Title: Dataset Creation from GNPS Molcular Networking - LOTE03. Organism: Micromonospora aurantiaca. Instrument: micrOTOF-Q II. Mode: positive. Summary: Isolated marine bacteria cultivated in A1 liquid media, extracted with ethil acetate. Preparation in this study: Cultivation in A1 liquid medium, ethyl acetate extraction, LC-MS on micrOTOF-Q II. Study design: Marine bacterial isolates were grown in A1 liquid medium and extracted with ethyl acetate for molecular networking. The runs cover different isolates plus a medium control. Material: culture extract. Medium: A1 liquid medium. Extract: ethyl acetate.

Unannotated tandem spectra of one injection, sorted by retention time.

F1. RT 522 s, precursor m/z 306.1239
tall, >25%: 287.128; 304.162; 116.050; 269.165; 290.121; 268.073; 274.092; 285.087; 111.079; 288.128
medium, 5-25%: 138.072; 121.028; 291.150; 266.115; 108.105; 258.110; 255.121; 263.255; 109.091; 127.062; 132.053; 261.098

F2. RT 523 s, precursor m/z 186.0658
tall, >25%: 126.039
medium, 5-25%: 99.025; 112.027; 97.009; 127.042; 113.030

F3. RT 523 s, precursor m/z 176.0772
tall, >25%: 130.066; 103.053; 118.065
medium, 5-25%: 131.069; 102.047; 117.059; 91.050; 104.057; 119.070

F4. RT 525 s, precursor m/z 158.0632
tall, >25%: 130.071; 103.054; 102.048; 113.957; 91.063
medium, 5-25%: 129.959; 98.059

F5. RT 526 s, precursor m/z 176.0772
tall, >25%: 130.067; 103.054; 118.067
medium, 5-25%: 102.045; 131.070; 91.048; 117.060; 104.057
short, <5%: 119.069

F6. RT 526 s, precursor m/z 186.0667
tall, >25%: 126.040
medium, 5-25%: 112.024; 99.024; 113.030; 127.040; 97.010
short, <5%: 128.036

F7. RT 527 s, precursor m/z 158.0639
tall, >25%: 130.072; 97.009
medium, 5-25%: 116.058; 103.047; 100.073; 118.057; 143.081; 129.095

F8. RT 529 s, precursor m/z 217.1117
tall, >25%: 130.067; 118.066; 103.054
medium, 5-25%: 131.070; 157.082; 100.038; 158.068; 119.070; 117.058
short, <5%: 91.051

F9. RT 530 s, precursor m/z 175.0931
tall, >25%: 130.067; 103.054; 118.063; 102.049
medium, 5-25%: 104.056; 117.057; 91.051; 131.073; 158.060; 119.060; 89.034

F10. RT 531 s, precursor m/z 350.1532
tall, >25%: 130.069; 348.196; 333.096
medium, 5-25%: 289.030; 334.100; 304.173; 103.049; 330.169; 315.064; 331.185; 334.194; 91.055; 332.123; 143.080; 118.065; 335.129; 113.032; 347.913
short, <5%: 136.069; 261.085; 321.184; 132.042

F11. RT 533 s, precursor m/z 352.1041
tall, >25%: 130.068; 333.099; 334.120; 335.144; 120.044; 350.142; 103.054
medium, 5-25%: 271.015; 315.071; 262.092; 261.105; 272.115; 291.120; 259.089; 290.110; 278.104; 264.104; 321.089; 117.079; 289.027; 336.159; 104.101

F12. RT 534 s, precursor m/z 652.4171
tall, >25%: 392.074; 436.068; 635.397; 487.111; 652.422; 435.176
medium, 5-25%: 434.174; 393.076; 437.087; 636.393; 439.181; 489.134; 349.129; 488.123; 516.199; 353.197; 288.101; 420.116; 356.134; 342.155; 433.198; 265.101

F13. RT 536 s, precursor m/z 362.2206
tall, >25%: 362.218
short, <5%: 360.207; 346.158; 343.115; 326.124; 284.117; 342.180; 344.185; 325.127; 345.153; 164.115; 301.154; 101.077; 95.069; 300.103; 359.059; 91.051; 181.086; 272.131; 330.055; 96.082; 270.075

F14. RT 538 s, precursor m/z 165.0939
tall, >25%: 105.065; 103.050
medium, 5-25%: 106.070; 120.051; 104.067; 92.044; 102.044; 96.037; 150.083

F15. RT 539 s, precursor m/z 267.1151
tall, >25%: 265.101
medium, 5-25%: 103.053; 130.071; 121.062; 105.072; 91.055; 120.051; 122.064; 132.089; 113.065; 104.061; 165.018; 110.980; 112.075; 134.054; 263.075; 247.138; 89.038; 119.048; 251.111; 143.068; 264.828

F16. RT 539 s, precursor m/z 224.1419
tall, >25%: 107.050; 103.054; 105.066; 119.053; 104.061; 121.067; 165.099; 91.052
medium, 5-25%: 92.057; 102.049; 135.054; 120.058; 118.039; 150.076; 134.071; 108.059; 131.043; 89.038; 94.043; 93.064
short, <5%: 106.077; 133.066

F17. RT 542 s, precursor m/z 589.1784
tall, >25%: 345.054; 372.147; 317.059
medium, 5-25%: 152.059; 543.164; 299.058; 340.088; 343.139; 371.129; 373.143; 295.110; 358.084; 381.119; 344.133; 376.173; 284.121; 346.068; 353.093; 355.121; 544.200; 322.115; 587.256

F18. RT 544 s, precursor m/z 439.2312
tall, >25%: 152.056; 437.190
medium, 5-25%: 295.116; 125.047; 136.063; 164.059; 406.152; 421.153; 165.067; 120.071; 294.123; 308.084; 105.076; 124.061; 394.169; 220.118; 275.114; 399.135; 271.080; 303.108; 277.111; 331.100

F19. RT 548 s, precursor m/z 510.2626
tall, >25%: 510.261; 508.170; 267.110
medium, 5-25%: 284.085; 263.114; 315.125; 492.230; 261.117; 299.115; 262.097; 269.111; 152.056; 290.138; 266.082; 291.109; 268.095; 311.116; 373.127; 254.130; 285.099; 303.126; 115.084

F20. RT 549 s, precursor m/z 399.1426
tall, >25%: 399.148; 381.113; 397.178; 364.098; 120.036; 384.169; 337.112; 263.132; 278.120; 323.125; 380.154; 295.082; 309.139; 365.180; 275.130; 338.159; 366.096; 382.224; 262.131; 121.057; 353.136
medium, 5-25%: 128.042

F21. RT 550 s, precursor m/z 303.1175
tall, >25%: 303.115
medium, 5-25%: 287.083; 259.087; 288.090; 285.112; 284.136; 260.088
short, <5%: 275.119; 258.080; 130.069; 286.113; 271.082; 270.084; 132.045; 289.092; 261.100

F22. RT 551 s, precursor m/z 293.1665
tall, >25%: 293.163; 277.096
medium, 5-25%: 103.053; 291.248; 130.060; 91.052; 121.074; 291.151; 276.093; 95.064; 104.052; 106.074; 275.129
short, <5%: 261.099; 274.125; 132.045; 177.998; 278.109; 202.898; 278.217; 102.126; 111.019

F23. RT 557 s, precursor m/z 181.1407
tall, >25%: 121.068; 103.055; 92.051; 93.061
medium, 5-25%: 115.051; 95.058; 120.073; 122.070; 94.056; 130.061; 136.103; 117.064; 91.055; 106.061; 123.069
short, <5%: 105.051

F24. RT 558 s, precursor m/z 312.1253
tall, >25%: 91.051; 296.153; 310.156; 293.172; 294.112; 295.129; 115.052; 123.075; 284.104; 278.122; 174.056; 106.058; 132.041; 264.133; 286.130; 267.112; 120.060; 130.065; 121.028; 279.085; 129.038; 92.043

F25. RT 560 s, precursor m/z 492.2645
tall, >25%: 284.140; 130.067
medium, 5-25%: 285.147; 490.207; 121.066
short, <5%: 473.161

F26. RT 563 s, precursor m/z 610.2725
tall, >25%: 284.141; 130.067
medium, 5-25%: 285.143; 131.070
short, <5%: 309.127

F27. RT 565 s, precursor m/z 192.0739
tall, >25%: 104.058; 105.062; 103.050; 91.055; 92.061; 119.054; 121.065
medium, 5-25%: 106.075; 131.077; 135.094; 109.054; 120.087; 116.050; 127.061; 118.038; 98.009; 81.049; 107.061
short, <5%: 104.144; 147.152

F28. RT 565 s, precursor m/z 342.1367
tall, >25%: 342.135
medium, 5-25%: 340.192; 325.128; 282.103; 294.091; 115.053; 255.082
short, <5%: 117.055; 310.131; 260.080; 284.131; 118.075; 121.077; 307.198; 281.089; 275.074; 309.127; 296.103; 327.085; 324.173; 116.052; 293.103

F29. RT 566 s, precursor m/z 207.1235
tall, >25%: 121.067; 105.052; 103.057; 130.061; 106.066; 109.079; 139.032; 130.122
medium, 5-25%: 91.051; 119.068; 120.993; 123.095; 166.067; 115.056; 117.063; 102.945; 106.994; 133.070; 145.071; 148.078; 131.062; 102.089

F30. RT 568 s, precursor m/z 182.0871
tall, >25%: 118.066
medium, 5-25%: 91.051; 117.061; 119.069; 93.056
short, <5%: 146.067; 92.053; 121.065

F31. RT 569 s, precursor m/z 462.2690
tall, >25%: 462.271
medium, 5-25%: 284.139; 118.064
short, <5%: 130.067; 460.216; 285.148; 446.156; 445.150; 123.077; 286.136; 435.239; 338.109; 280.127; 105.069; 318.136; 328.118; 120.046; 444.301; 443.116; 427.132; 336.177; 304.161

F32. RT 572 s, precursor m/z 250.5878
tall, >25%: 115.055; 118.071; 91.053; 107.061; 117.072; 92.981; 93.068; 129.058; 105.075; 53.926; 92.059; 190.052; 99.049; 120.084; 130.059; 103.056; 102.049
medium, 5-25%: 113.064; 249.078; 128.041; 133.022; 94.059

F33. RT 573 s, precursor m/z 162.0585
tall, >25%: 118.066; 91.052; 116.052; 105.068; 117.057
medium, 5-25%: 90.040; 89.035; 144.049; 119.080; 133.112; 157.077
short, <5%: 132.085; 145.040; 92.041; 130.076

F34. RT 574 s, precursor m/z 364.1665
tall, >25%: 364.165
medium, 5-25%: 362.218; 346.119; 347.127; 348.069; 258.093; 317.082; 332.101; 263.078
short, <5%: 321.147; 301.106; 298.121; 320.134; 285.085; 315.128; 319.126; 317.165; 334.061; 291.217; 312.199; 345.136; 264.089

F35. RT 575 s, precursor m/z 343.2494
tall, >25%: 341.229; 325.111; 327.103; 297.115; 109.074; 137.059; 314.151; 105.066; 309.081; 279.031
medium, 5-25%: 285.111; 267.071; 280.096; 298.137; 120.044; 284.137; 295.091; 311.124; 326.142; 98.079; 136.101; 263.066

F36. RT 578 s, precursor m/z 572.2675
tall, >25%: 435.223
medium, 5-25%: 436.229; 570.292; 312.142; 434.150; 381.153; 307.087; 433.170; 119.054; 297.117; 340.102; 530.230; 364.162; 130.065; 557.293; 327.112; 437.229; 555.223; 308.143; 284.146; 437.138; 344.153

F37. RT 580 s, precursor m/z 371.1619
tall, >25%: 369.219; 371.166; 353.146; 354.161
medium, 5-25%: 326.129; 341.107; 355.143; 352.149; 289.153; 353.261; 311.182; 119.090; 275.152; 274.078; 306.093; 320.173; 236.097; 355.265; 295.124; 307.163; 111.039; 283.092

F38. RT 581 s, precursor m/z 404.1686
tall, >25%: 404.172; 267.113
medium, 5-25%: 266.075; 402.167; 268.111; 284.108; 369.138; 368.147; 386.213; 311.156; 339.125; 130.069; 259.096; 358.113; 277.103; 302.110; 249.109
short, <5%: 248.054; 306.108; 367.764; 389.183; 105.065

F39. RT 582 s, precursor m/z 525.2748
tall, >25%: 364.192; 525.274; 348.173; 320.180
medium, 5-25%: 347.160; 365.188; 134.100; 349.179; 321.184
short, <5%: 135.096; 366.188; 346.183; 119.086; 523.227

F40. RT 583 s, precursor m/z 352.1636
tall, >25%: 352.162; 152.065; 304.198; 336.155; 350.147
medium, 5-25%: 306.077; 321.143; 333.152; 293.134; 314.183; 125.049; 108.051; 309.109; 98.033; 311.332; 334.182; 296.278; 307.118; 308.168; 301.095; 130.033; 169.070

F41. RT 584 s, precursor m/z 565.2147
tall, >25%: 506.175; 288.110; 563.235; 507.159; 430.163
medium, 5-25%: 518.151; 536.164; 299.111; 445.130; 474.158; 302.119; 412.166; 327.095; 456.122; 533.179; 270.081; 429.133; 428.128; 293.120; 277.100; 341.100; 383.149

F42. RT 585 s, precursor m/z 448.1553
tall, >25%: 311.110; 389.117; 446.185; 446.326; 429.143; 269.106; 110.066; 336.128; 283.112; 265.076; 371.103; 285.062; 406.132; 412.170
medium, 5-25%: 415.181; 120.044; 273.081; 299.105; 268.120; 109.067; 280.094; 143.091

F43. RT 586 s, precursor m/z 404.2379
tall, >25%: 266.079; 268.079; 267.111; 386.113; 269.105; 386.212; 358.098; 388.167; 278.093; 322.167; 368.199; 389.109; 402.202; 378.252; 372.088; 313.109; 385.201; 375.131; 121.076; 295.098; 314.999; 368.103

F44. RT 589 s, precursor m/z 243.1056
tall, >25%: 103.054; 116.050
medium, 5-25%: 104.052; 118.066; 130.065; 117.058; 91.051; 145.081

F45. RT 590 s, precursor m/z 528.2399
tall, >25%: 286.156; 130.067
medium, 5-25%: 243.090; 287.160; 131.071

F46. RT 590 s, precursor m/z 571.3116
tall, >25%: 286.159; 130.066
medium, 5-25%: 287.163

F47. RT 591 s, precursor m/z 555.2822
tall, >25%: 386.128; 362.171; 387.137; 553.221; 433.221
medium, 5-25%: 363.171; 134.099; 391.174; 378.195; 286.155; 346.130; 311.113; 417.183; 341.131; 537.229; 377.169; 270.113; 347.131; 388.138; 345.231; 278.095; 394.208

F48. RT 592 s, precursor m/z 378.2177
tall, >25%: 378.215
medium, 5-25%: 359.137; 360.133; 326.111; 376.154; 299.126; 361.121; 325.096
short, <5%: 376.251; 343.127; 121.058; 304.123; 332.128; 363.146; 270.129; 358.170; 344.123; 266.103; 301.096; 334.126; 312.087; 325.217

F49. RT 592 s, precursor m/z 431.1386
tall, >25%: 267.112; 270.075; 294.123; 281.095
medium, 5-25%: 413.146; 399.098; 263.081; 268.104; 324.092; 414.146; 278.101; 105.072; 271.091; 272.086; 266.013; 370.128; 287.135; 429.189; 412.321; 295.113; 94.062; 297.145

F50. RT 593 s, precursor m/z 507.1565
tall, >25%: 265.071; 505.239; 369.102; 452.123; 474.146; 306.097; 491.192; 371.115
medium, 5-25%: 116.054; 267.096; 475.148; 362.114; 360.113; 492.177; 278.095; 266.068; 504.346; 273.134; 340.102; 490.276; 339.111; 433.182

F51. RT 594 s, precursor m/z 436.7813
tall, >25%: 435.201; 299.096; 403.126; 420.175; 421.171; 419.181; 120.052; 318.165; 434.198; 289.099; 295.054; 418.194; 308.129; 417.057; 345.109; 392.142; 297.137; 300.115; 383.207; 303.098; 386.234
medium, 5-25%: 287.186

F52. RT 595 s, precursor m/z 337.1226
tall, >25%: 278.109; 337.123; 335.143
medium, 5-25%: 318.126; 279.108; 317.125; 307.102; 259.085; 319.111; 260.094
short, <5%: 289.085; 322.102; 120.073; 118.067; 272.139; 290.149; 321.123; 103.056; 280.082

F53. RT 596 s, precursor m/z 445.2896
tall, >25%: 427.135; 260.238; 428.137; 443.151; 290.099; 399.107; 121.059; 414.155; 353.146; 328.112; 291.052; 357.145; 404.137; 409.116; 426.175; 321.096; 265.054
medium, 5-25%: 289.098; 331.145; 307.094; 391.095; 429.154

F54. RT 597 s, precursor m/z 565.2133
tall, >25%: 506.181; 412.148; 533.193; 507.183
medium, 5-25%: 474.149; 384.151; 534.188; 430.156; 413.154; 410.143; 508.184; 394.138; 438.127; 515.166; 563.352; 457.143; 456.141; 309.111; 411.142; 385.159; 427.182; 396.126

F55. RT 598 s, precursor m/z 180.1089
tall, >25%: 121.071; 103.055; 91.053; 104.052; 102.043
medium, 5-25%: 109.005; 94.035; 105.067; 96.049; 124.014; 118.075; 98.976; 90.971
short, <5%: 93.986

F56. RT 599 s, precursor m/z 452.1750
tall, >25%: 452.172; 290.152
medium, 5-25%: 273.128; 286.102; 320.178; 134.098; 450.183; 348.183; 306.118; 119.072; 314.168; 437.161; 265.089; 436.201; 274.116; 310.089; 435.161
short, <5%: 284.120; 369.161; 135.100; 422.171; 312.134

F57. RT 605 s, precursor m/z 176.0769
tall, >25%: 132.078; 106.066; 89.033; 105.076; 130.065; 94.063; 102.965; 103.054; 133.049
medium, 5-25%: 128.056; 91.045; 104.049

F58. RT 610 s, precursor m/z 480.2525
tall, >25%: 334.214
medium, 5-25%: 335.213; 316.207; 288.129; 317.198; 359.166; 134.101; 119.073
short, <5%: 345.154; 478.217

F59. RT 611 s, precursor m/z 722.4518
tall, >25%: 722.457
medium, 5-25%: 416.353; 720.359; 396.329; 514.202; 350.220; 515.081; 310.144; 522.214; 327.208; 442.200; 302.119; 585.299
short, <5%: 397.105; 412.317; 451.174; 479.193; 353.178; 352.079; 470.045; 436.120; 265.176

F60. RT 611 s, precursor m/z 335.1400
tall, >25%: 277.098; 259.078; 274.096; 152.060; 315.103; 282.116; 273.180; 293.171; 122.065; 108.069; 105.081; 317.115; 333.118; 333.204; 284.101
medium, 5-25%: 123.115; 300.133; 121.037; 270.179; 111.054; 318.145; 117.096

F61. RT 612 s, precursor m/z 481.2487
tall, >25%: 334.216; 335.217
medium, 5-25%: 288.134; 134.097; 316.196; 359.171; 317.193; 119.065; 479.205; 290.151; 289.125
short, <5%: 130.072; 328.129; 347.157

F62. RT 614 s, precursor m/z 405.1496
tall, >25%: 268.097; 405.149; 387.130; 269.107
medium, 5-25%: 388.143; 270.116; 105.077; 258.116; 386.118; 341.128; 403.128; 358.085; 374.135; 303.169; 362.131; 379.835; 367.925; 378.119; 314.114; 277.092; 289.052; 373.126

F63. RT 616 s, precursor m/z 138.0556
tall, >25%: 120.041; 92.054
medium, 5-25%: 121.045; 93.055
